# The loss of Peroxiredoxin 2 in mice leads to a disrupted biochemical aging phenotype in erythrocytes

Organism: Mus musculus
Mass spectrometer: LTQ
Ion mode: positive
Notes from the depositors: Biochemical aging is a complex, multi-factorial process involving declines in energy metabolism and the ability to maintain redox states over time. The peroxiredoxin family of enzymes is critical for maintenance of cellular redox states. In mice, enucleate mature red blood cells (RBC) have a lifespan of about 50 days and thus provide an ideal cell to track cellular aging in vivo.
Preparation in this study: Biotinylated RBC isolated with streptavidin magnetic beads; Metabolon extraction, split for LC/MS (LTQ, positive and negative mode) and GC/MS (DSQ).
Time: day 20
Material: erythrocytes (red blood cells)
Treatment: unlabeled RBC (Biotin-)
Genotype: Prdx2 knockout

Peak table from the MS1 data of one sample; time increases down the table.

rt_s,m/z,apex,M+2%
360,758.5,4.3e4,-
360,825.1,4.2e4,-
360,770.5,1.3e4,-
360,482.2,1.2e4,-
360,714.3,1.0e4,-
360,899.5,9.8e3,-
360,970.0,8.2e3,-
360,463.6,6.7e3,-
361,523.7,4.9e4,-
361,815.4,4.3e4,-
361,794.5,3.9e4,-
361,620.6,3.5e4,-
361,459.1,1.4e4,-
361,817.3,2.0e4,-
361,592.6,1.7e4,-
362,780.2,2.2e4,-
362,731.2,1.7e4,-
362,890.7,1.4e4,-
362,406.6,3.3e4,-
362,757.6,3.1e4,-
362,416.2,3.1e4,-
362,512.2,6.3e4,-
362,364.5,4.6e4,-
362,329.3,2.4e4,-
362,436.2,1.1e4,-
362,891.3,7.1e3,-
363,682.0,2.6e4,-
363,768.7,1.1e4,-
363,586.2,9.1e3,-
363,744.4,5.0e4,-
363,148.2,2.3e4,-
363,683.6,1.3e4,-
363,529.9,9.9e3,-
363,497.1,9.4e3,-
363,290.4,9.2e3,-
363,944.5,8.8e3,-
363,451.4,8.0e3,-
363,917.2,8.0e3,-
364,798.4,1.9e4,-
364,434.0,1.8e4,-
364,823.5,1.7e4,-
364,465.3,1.3e4,-
364,664.0,1.3e4,-
364,437.2,1.0e4,-
364,940.9,9.1e3,-
364,507.9,6.7e3,-
364,130.2,4.1e4,-
364,133.1,2.7e4,-
364,825.6,2.5e4,-
364,184.3,2.1e4,-
364,348.0,1.9e4,-
364,404.7,1.3e4,-
364,247.3,1.1e4,-
364,608.4,1.0e4,-
364,502.4,9.0e3,-
364,534.1,6.8e3,-
364,782.3,2.5e4,-
364,330.1,1.9e4,-
364,630.3,1.3e4,-
364,373.3,9.8e3,-
365,813.5,4.9e4,-
365,701.3,3.6e4,-
365,661.8,2.6e4,-
365,449.5,2.6e4,-
365,784.6,2.4e4,-
365,776.4,2.1e4,-
365,286.2,1.6e4,-
365,421.9,1.2e4,-
365,116.1,8.9e3,-
365,877.6,6.8e3,-
365,774.5,3.9e4,-
365,660.0,1.6e4,-
365,214.1,1.4e4,-
365,887.4,1.4e4,-
365,983.6,1.3e4,-
365,252.2,1.2e4,-
365,750.2,1.2e4,-
365,533.3,1.1e4,-
365,235.0,1.1e4,-
365,757.9,1.1e4,-
365,688.4,1.1e4,-
365,263.2,8.4e3,-
365,144.1,7.8e3,-
366,425.6,5.9e4,-
366,682.4,2.5e4,-
366,305.2,2.0e4,-
366,367.3,2.0e4,-
366,845.2,1.8e4,-
366,891.7,1.7e4,-
366,827.0,1.7e4,-
366,322.4,1.6e4,-
366,509.9,1.6e4,-
366,838.7,1.5e4,-
366,837.7,1.5e4,-
366,423.2,1.4e4,-
366,726.6,1.1e4,-
366,754.5,8.8e3,-
366,854.3,6.9e3,-
366,431.3,4.8e4,-
366,467.9,4.3e4,-
366,817.6,3.5e4,-
366,425.2,3.4e4,-
366,129.1,3.4e4,-
366,816.5,3.2e4,-
366,894.3,2.8e4,-
366,843.6,2.4e4,-
366,703.4,2.3e4,-
366,701.0,1.9e4,-
366,840.5,1.8e4,-
366,846.1,1.8e4,-
366,652.2,1.5e4,-
366,317.0,1.5e4,-
366,476.3,1.5e4,-
366,482.2,1.5e4,-
366,848.0,1.2e4,-
366,534.4,1.1e4,-
366,778.4,1.0e4,-
366,520.3,9.9e3,-
366,519.2,9.8e3,-
366,506.0,9.7e3,-
366,115.2,7.4e3,-
366,670.1,7.2e3,-
366,407.7,5.9e4,-
366,824.7,4.3e4,-
366,832.4,2.7e4,-
366,690.9,1.7e4,-
366,722.9,1.7e4,-
366,292.1,1.6e4,-
366,734.6,1.4e4,-
366,662.6,1.2e4,-
366,529.2,1.2e4,-
366,572.4,1.1e4,-
366,289.3,1.0e4,-
366,755.8,9.8e3,-
366,374.2,9.7e3,-
366,771.3,8.8e3,-
366,543.3,8.8e3,-
367,833.3,3.0e4,-
367,703.7,2.9e4,-
367,751.8,2.9e4,-
367,160.4,2.8e4,-
367,490.2,2.5e4,-
367,725.7,1.6e4,-
367,367.0,1.5e4,-
367,540.3,1.5e4,-
367,842.4,1.4e4,-
367,696.1,1.3e4,-
367,881.9,1.1e4,-
367,146.2,1.0e4,-
367,647.4,8.9e3,-
367,466.1,8.0e3,-
367,681.5,5.7e4,-
367,896.4,4.0e4,-
367,718.5,3.9e4,-
367,368.3,2.7e4,-
367,612.2,2.7e4,-
367,321.5,2.3e4,-
367,848.7,2.2e4,-
367,424.6,1.9e4,-
367,310.2,1.8e4,-
367,919.7,1.7e4,-
367,162.1,1.6e4,-
367,852.2,1.6e4,-
367,341.4,1.4e4,-
367,859.0,1.4e4,-
367,261.1,1.3e4,-
367,472.3,1.2e4,-
367,475.4,9.6e3,-
367,339.2,9.2e3,-
367,596.6,7.4e3,-
367,138.2,7.1e3,-
368,330.8,6.5e4,-
368,302.4,4.9e4,-
368,332.8,4.0e4,-
368,898.4,3.6e4,-
368,226.4,2.6e4,-
368,362.1,2.5e4,-
368,525.0,2.2e4,-
368,775.5,2.1e4,-
368,733.5,1.9e4,-
368,370.4,1.8e4,-
368,491.1,1.7e4,-
368,318.1,1.7e4,-
368,875.3,1.5e4,-
368,578.1,1.5e4,-
368,342.6,1.2e4,-
368,238.1,1.1e4,-
368,686.3,1.0e4,-
368,715.9,8.4e3,-
368,503.1,2.9e4,-
368,900.6,2.7e4,-
368,821.6,2.5e4,-
368,470.3,1.9e4,-
368,283.2,1.8e4,-
368,222.0,1.6e4,-
368,439.6,1.6e4,-
368,317.6,1.4e4,-
368,345.2,1.4e4,-
368,637.4,4.0e4,-
368,428.1,3.7e4,-
368,336.2,2.2e4,-
368,316.2,2.0e4,-
368,221.0,2.0e4,-
368,507.3,1.9e4,-
368,878.7,1.5e4,-
368,230.1,1.5e4,-
368,277.1,1.3e4,-
368,871.6,1.2e4,-
368,913.2,1.2e4,-
368,712.4,1.1e4,-
368,264.2,1.1e4,-
368,845.0,1.1e4,-
368,348.2,8.4e3,-
369,255.1,3.1e4,-
369,468.0,2.7e4,-
369,720.8,2.5e4,-
369,235.1,2.4e4,-
369,710.4,2.3e4,-
369,899.4,2.2e4,-
369,322.2,2.2e4,-
369,352.3,2.0e4,-
369,509.2,1.6e4,-
369,627.6,1.4e4,-
369,443.3,1.1e4,-
369,792.7,1.1e4,-
369,648.7,7.6e3,-
369,328.8,6.7e4,-
369,203.9,6.1e4,-
369,615.5,5.8e4,-
369,467.0,3.8e4,-
369,477.8,3.6e4,-
369,832.1,3.3e4,-
369,525.3,2.9e4,-
369,876.5,2.5e4,-
369,872.5,2.4e4,-
369,459.3,2.2e4,-
369,798.3,2.0e4,-
369,510.1,2.0e4,-
369,857.1,2.0e4,-
369,705.6,2.0e4,-
369,768.3,1.9e4,-
369,381.3,1.8e4,-
369,905.3,1.6e4,-
369,562.4,1.2e4,-
369,639.8,1.1e4,-
370,302.1,6.4e4,-
370,807.5,5.8e4,-
370,192.0,3.8e4,-
370,404.5,3.1e4,-
370,427.3,3.1e4,-
370,219.0,2.9e4,-
370,542.3,2.9e4,-
370,720.3,2.2e4,-
370,564.5,2.1e4,-
370,344.3,2.0e4,-
370,555.3,1.9e4,-
370,489.3,1.9e4,-
370,444.2,1.9e4,-
370,841.5,1.0e4,-
370,156.1,1.0e4,-
370,465.9,1.0e4,-
370,312.3,6.7e4,-
370,304.0,5.4e4,-
370,854.0,4.8e4,-
370,332.3,4.0e4,-
370,313.1,3.8e4,-
370,593.3,3.1e4,-
370,415.2,3.0e4,-
370,400.3,2.7e4,-
370,903.4,2.6e4,-
370,314.2,2.5e4,-
370,822.2,2.5e4,-
370,257.1,2.4e4,-
370,574.3,2.4e4,-
370,269.2,2.4e4,-
370,851.7,2.3e4,-
370,748.4,2.2e4,-
370,236.1,2.1e4,-
370,644.4,2.0e4,-
370,282.5,2.0e4,-
370,450.2,2.0e4,-
370,717.3,1.8e4,-
370,458.0,1.5e4,-
370,376.2,1.4e4,-
370,351.2,1.4e4,-
370,688.4,1.3e4,-
370,702.2,1.1e4,-
370,769.7,8.0e3,-
371,571.5,6.4e4,-
371,224.0,5.7e4,-
371,362.1,4.2e4,-
371,436.2,3.5e4,-
371,301.2,3.0e4,-
371,308.1,2.9e4,-
371,322.6,2.8e4,-
371,529.3,2.7e4,-
371,405.2,2.6e4,-
371,887.5,2.3e4,-
371,741.2,2.0e4,-
371,568.4,1.9e4,-
371,366.3,1.5e4,-
371,274.2,1.4e4,-
371,304.7,6.4e4,-
371,386.4,3.1e4,-
371,361.3,2.7e4,-
371,226.2,2.4e4,-
371,818.3,2.2e4,-
371,387.4,2.0e4,-
371,499.3,1.9e4,-
371,846.5,1.7e4,-
371,538.0,1.5e4,-
371,549.3,5.5e4,-
371,747.4,4.9e4,-
371,306.1,3.4e4,-
371,550.1,3.3e4,-
371,328.1,3.2e4,-
371,268.2,2.9e4,-
371,510.4,2.7e4,-
371,345.1,2.6e4,-
371,524.0,2.5e4,-
371,913.7,2.4e4,-
371,760.5,2.3e4,-
371,816.7,2.0e4,-
371,254.2,1.9e4,-
371,723.4,1.9e4,-
371,451.1,1.8e4,-
371,275.1,1.5e4,-
371,706.4,1.4e4,-
371,373.3,1.3e4,-
371,779.4,1.3e4,-
371,249.3,1.2e4,-
371,927.9,8.9e3,-
372,527.4,6.0e4,-
372,827.7,4.1e4,-
372,801.6,3.9e4,-
372,406.4,3.8e4,-
372,449.5,3.2e4,-
372,300.1,3.0e4,-
372,731.4,3.0e4,-
372,843.3,2.6e4,-
372,311.3,2.4e4,-
372,533.4,2.0e4,-
372,886.3,1.9e4,-
372,276.1,1.8e4,-
372,863.3,1.8e4,-
372,346.1,1.7e4,-
372,561.5,1.5e4,-
372,730.4,1.4e4,-
372,842.1,1.1e4,-
372,745.6,4.0e4,-
372,245.1,3.2e4,-
372,103.2,2.8e4,-
372,189.1,2.7e4,-
372,896.8,2.7e4,-
372,296.1,2.7e4,-
372,305.7,2.7e4,-
372,225.1,2.7e4,-
372,375.3,2.6e4,-
372,538.7,2.5e4,-
372,481.3,2.3e4,-
372,367.3,2.2e4,-
372,508.2,2.2e4,-
372,319.0,2.2e4,-
372,823.3,2.1e4,-
372,483.5,2.1e4,-
372,281.1,2.1e4,-
372,755.0,1.9e4,-
372,915.1,1.9e4,-
372,919.5,1.9e4,-
372,904.1,1.9e4,-
372,759.6,1.9e4,-
372,556.4,1.8e4,-
372,792.5,1.7e4,-
372,363.1,1.7e4,-
372,378.2,1.5e4,-
372,517.4,1.5e4,-
372,906.6,1.5e4,-
372,722.4,1.4e4,-
372,900.3,1.4e4,-
372,782.5,1.4e4,-
372,341.5,1.4e4,-
372,505.3,4.8e4,-
372,826.7,4.7e4,-
372,772.5,3.2e4,-
372,719.5,3.1e4,-
372,608.1,2.7e4,-
372,496.3,2.6e4,-
372,284.2,2.6e4,-
372,429.2,2.6e4,-
372,334.0,2.4e4,-
372,813.7,2.4e4,-
372,661.3,2.3e4,-
372,265.1,2.0e4,-
372,644.1,1.9e4,-
372,248.1,1.9e4,-
372,261.1,1.6e4,-
372,671.7,1.5e4,-
372,557.3,1.3e4,-
372,521.4,9.6e3,-
373,902.5,3.7e4,-
